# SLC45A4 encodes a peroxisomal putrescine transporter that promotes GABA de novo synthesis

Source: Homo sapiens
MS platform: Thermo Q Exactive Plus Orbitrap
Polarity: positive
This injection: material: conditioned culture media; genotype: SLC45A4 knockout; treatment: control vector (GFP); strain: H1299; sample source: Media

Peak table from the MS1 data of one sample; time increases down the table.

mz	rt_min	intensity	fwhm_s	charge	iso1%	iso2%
112.113	7.62	4.3e4	115	-	-	-
139.050	7.63	1.3e5	1	-	-	-
650.396	7.63	5.0e4	49	-	-	-
350.045	7.66	4.4e4	10	-	-	-
157.050	7.66	6.0e4	118	-	-	-
160.062	7.66	5.3e4	96	-	-	-
139.050	7.67	1.3e5	2	-	-	-
147.134	7.67	8.7e4	2	-	-	-
393.265	7.70	4.3e4	20	-	-	-
225.149	7.71	5.5e4	10	-	-	-
202.001	7.73	4.4e4	11	-	-	-
233.005	7.73	5.7e4	58	-	-	-
209.129	7.73	4.6e4	50	-	-	-
150.014	7.73	4.5e4	14	-	-	-
289.293	7.73	4.3e4	44	-	-	-
213.160	7.74	4.3e4	40	-	-	-
168.077	7.77	4.9e4	36	-	-	-
264.145	7.77	4.2e4	47	-	-	-
116.035	7.83	8.7e4	21	-	-	-
163.983	7.83	5.0e4	50	-	-	-
230.989	7.84	1.2e5	119	-	-	-
591.938	7.86	5.5e4	3	-	-	-
287.100	7.87	5.0e4	84	-	-	-
235.154	7.87	4.2e4	27	-	-	-
87.056	7.89	2.3e5	28	-	-	-
276.950	7.90	7.9e4	21	-	-	-
107.967	7.96	1.0e5	107	-	-	-
591.938	7.99	9.3e4	3	-	-	-
574.912	7.99	6.3e4	2	-	-	-
402.117	7.99	4.3e4	40	-	-	-
280.092	8.00	5.4e4	9	-	-	-
259.105	8.01	4.6e4	48	-	-	-
242.079	8.07	2.1e5	122	-	-	-
165.097	8.07	4.2e4	9	-	-	-
182.123	8.11	1.2e5	12	-	-	-
225.052	8.14	1.6e5	116	-	-	-
278.132	8.15	4.2e4	39	-	-	-
209.173	8.18	4.3e4	63	-	-	-
481.317	8.22	4.4e4	22	-	-	-
242.100	8.22	4.2e4	48	-	-	-
268.212	8.23	4.3e4	15	-	-	-
232.023	8.24	5.7e4	62	-	-	-
273.167	8.25	4.8e4	54	-	-	-
197.968	8.30	4.4e4	60	-	-	-
628.383	8.33	6.3e4	26	-	-	-
232.047	8.34	4.5e4	72	-	-	-
540.331	8.35	5.7e4	34	-	-	-
564.360	8.35	5.3e4	81	-	-	-
169.170	8.35	4.4e4	87	-	-	-
628.885	8.36	4.3e4	11	-	-	-
584.357	8.38	7.9e4	18	-	-	-
496.304	8.38	4.8e4	12	-	-	-
606.872	8.38	4.6e4	9	-	-	-
266.174	8.39	4.5e4	12	-	-	-
220.044	8.40	4.2e4	23	-	-	-
241.116	8.40	5.7e4	105	-	-	-
672.409	8.40	4.6e4	17	-	-	-
584.859	8.40	4.6e4	10	-	-	-
181.015	8.40	4.5e4	40	-	-	-
429.275	8.40	4.3e4	10	-	-	-
473.302	8.40	4.3e4	8	-	-	-
205.033	8.41	5.6e4	151	-	-	-
119.086	8.41	4.3e4	13	-	-	-
606.370	8.41	8.3e4	19	-	-	-
562.344	8.42	8.6e4	28	-	-	-
451.289	8.42	4.5e4	11	-	-	-
309.218	8.43	5.5e4	126	-	-	-
319.040	8.43	1.1e5	9	-	-	-
178.059	8.43	5.2e4	43	-	-	-
399.178	8.43	4.7e4	15	-	-	-
203.223	8.44	1.3e5	12	-	-	-
152.203	8.44	1.0e5	58	-	-	-
177.039	8.44	9.5e4	41	-	-	-
650.396	8.45	6.7e4	23	-	-	-
186.996	8.45	6.6e4	34	-	-	-
185.165	8.45	5.2e4	167	-	-	-
202.001	8.46	5.0e4	67	-	-	-
322.213	8.46	4.7e4	44	-	-	-
323.197	8.48	4.5e4	46	-	-	-
166.052	8.48	4.5e4	25	-	-	-
446.260	8.49	4.3e4	52	-	-	-
158.137	8.53	2.1e5	166	-	-	-
267.144	8.53	4.7e4	158	-	-	-
203.934	8.54	1.4e5	109	-	-	-
163.907	8.54	5.0e4	101	-	-	-
141.984	8.54	4.7e4	102	-	-	-
284.814	8.54	4.4e4	13	-	-	-
178.881	8.56	5.4e4	87	-	-	-
200.034	8.56	4.6e4	65	-	-	-
139.087	8.58	4.6e4	215	-	-	-
127.123	8.59	4.2e4	69	-	-	-
200.968	8.64	5.1e4	54	-	-	-
167.049	8.64	6.0e4	77	-	-	-
134.118	8.64	4.8e4	77	-	-	-
206.078	8.64	4.7e4	68	-	-	-
591.939	8.67	4.8e4	2	-	-	-
275.110	8.68	4.8e4	100	-	-	-
217.107	8.69	1.2e5	4	-	-	-
230.917	8.70	4.5e4	24	-	-	-
173.129	8.71	5.8e4	112	-	-	-
208.935	8.73	7.3e4	108	-	-	-
186.953	8.74	4.4e4	57	-	-	-
110.072	8.75	1.0e5	83	-	-	-
111.017	8.75	6.7e4	33	-	-	-
214.007	8.76	1.3e5	7	-	-	-
117.030	8.76	5.0e4	73	-	-	-
313.932	8.77	1.3e5	8	-	-	-
217.106	8.77	1.1e5	4	-	-	-
291.950	8.77	1.0e5	7	-	-	-
171.077	8.77	6.2e4	7	-	-	-
361.060	8.77	6.2e4	5	-	-	-
140.057	8.77	5.2e4	38	-	-	-
399.178	8.77	5.0e4	24	-	-	-
550.912	8.77	4.2e4	3	-	-	-
180.049	8.78	4.8e4	5	-	-	-
611.944	8.79	6.9e4	3	-	-	-
591.938	8.79	1.4e5	4	1	28	-
574.912	8.79	6.4e4	4	-	-	-
386.239	8.79	5.3e4	90	-	-	-
153.077	8.80	4.9e4	40	-	-	-
182.139	8.83	4.7e4	172	-	-	-
591.938	8.87	6.4e4	3	-	-	-
265.177	8.88	1.5e5	74	-	-	-
248.170	8.92	5.9e4	83	-	-	-
584.357	8.92	4.4e4	12	-	-	-
93.022	8.92	4.6e4	75	-	-	-
205.143	8.92	4.4e4	51	-	-	-
200.023	8.93	2.4e5	63	-	-	-
178.009	8.93	1.3e5	16	-	-	-
481.317	8.93	4.8e4	22	-	-	-
184.046	8.93	4.6e4	55	-	-	-
166.052	8.95	4.3e4	32	-	-	-
119.086	8.95	4.2e4	2	-	-	-
199.991	8.96	4.4e4	8	-	-	-
217.107	8.99	1.1e5	18	-	-	-
196.155	9.00	4.2e4	51	-	-	-
128.071	9.01	4.6e4	36	-	-	-
241.050	9.03	2.0e5	61	-	-	-
222.005	9.04	1.6e5	67	-	-	-
180.979	9.05	5.1e4	61	-	-	-
305.146	9.05	4.7e4	27	-	-	-
355.012	9.06	4.2e4	5	-	-	-
574.912	9.06	6.7e4	3	-	-	-
550.912	9.06	5.1e4	2	-	-	-
650.396	9.06	4.2e4	30	-	-	-
591.938	9.07	1.2e5	3	1	35	-
611.944	9.07	7.2e4	3	-	-	-
570.918	9.07	4.5e4	2	-	-	-
217.107	9.08	1.0e5	1	-	-	-
176.997	9.09	1.0e5	62	-	-	-
75.101	9.11	4.7e4	96	-	-	-
225.073	9.14	7.4e4	74	-	-	-
116.090	9.15	5.7e4	106	-	-	-
262.982	9.18	8.5e4	35	-	-	-
144.928	9.18	6.0e4	79	-	-	-
184.889	9.21	1.1e5	42	-	-	-
87.067	9.21	5.7e4	76	-	-	-
239.978	9.21	4.3e4	29	-	-	-
280.954	9.22	8.3e4	66	-	-	-
591.938	9.28	7.2e4	3	-	-	-
611.944	9.29	4.8e4	2	-	-	-
284.870	9.33	4.6e4	10	-	-	-
266.174	9.34	4.3e4	19	-	-	-
233.079	9.35	1.1e5	114	-	-	-
366.140	9.35	6.0e4	115	-	-	-
262.113	9.35	4.4e4	20	-	-	-
199.999	9.36	8.8e4	14	-	-	-
393.298	9.36	6.1e4	117	-	-	-
399.178	9.36	4.7e4	24	-	-	-
254.980	9.38	4.3e4	18	-	-	-
338.108	9.40	5.8e4	25	-	-	-
179.128	9.40	4.4e4	21	-	-	-
271.079	9.41	5.1e4	13	-	-	-
189.074	9.44	1.6e5	73	-	-	-
129.077	9.44	1.3e5	475	-	-	-
284.134	9.44	5.8e4	15	-	-	-
123.085	9.44	5.5e4	55	-	-	-
158.067	9.44	5.1e4	56	-	-	-
129.066	9.44	4.2e4	9	-	-	-
327.142	9.45	1.2e5	14	-	-	-
139.062	9.45	9.7e4	557	-	-	-
298.150	9.45	7.1e4	26	-	-	-
178.023	9.45	6.9e4	74	-	-	-
342.177	9.45	5.0e4	13	-	-	-
302.197	9.45	4.8e4	112	-	-	-
183.077	9.45	4.6e4	37	-	-	-
113.054	9.45	4.6e4	9	-	-	-
89.055	9.46	5.0e4	112	-	-	-
481.317	9.46	4.8e4	36	-	-	-
143.082	9.46	4.5e4	114	-	-	-
226.034	9.47	7.6e4	13	-	-	-
201.037	9.48	5.5e4	4	-	-	-
181.134	9.48	5.1e4	79	-	-	-
151.087	9.48	4.7e4	25	-	-	-
182.068	9.49	1.3e5	566	-	-	-
160.097	9.49	5.3e4	118	-	-	-
164.092	9.49	5.2e4	49	-	-	-
298.053	9.49	4.6e4	8	-	-	-
213.160	9.49	4.6e4	49	-	-	-
167.107	9.49	4.6e4	42	-	-	-
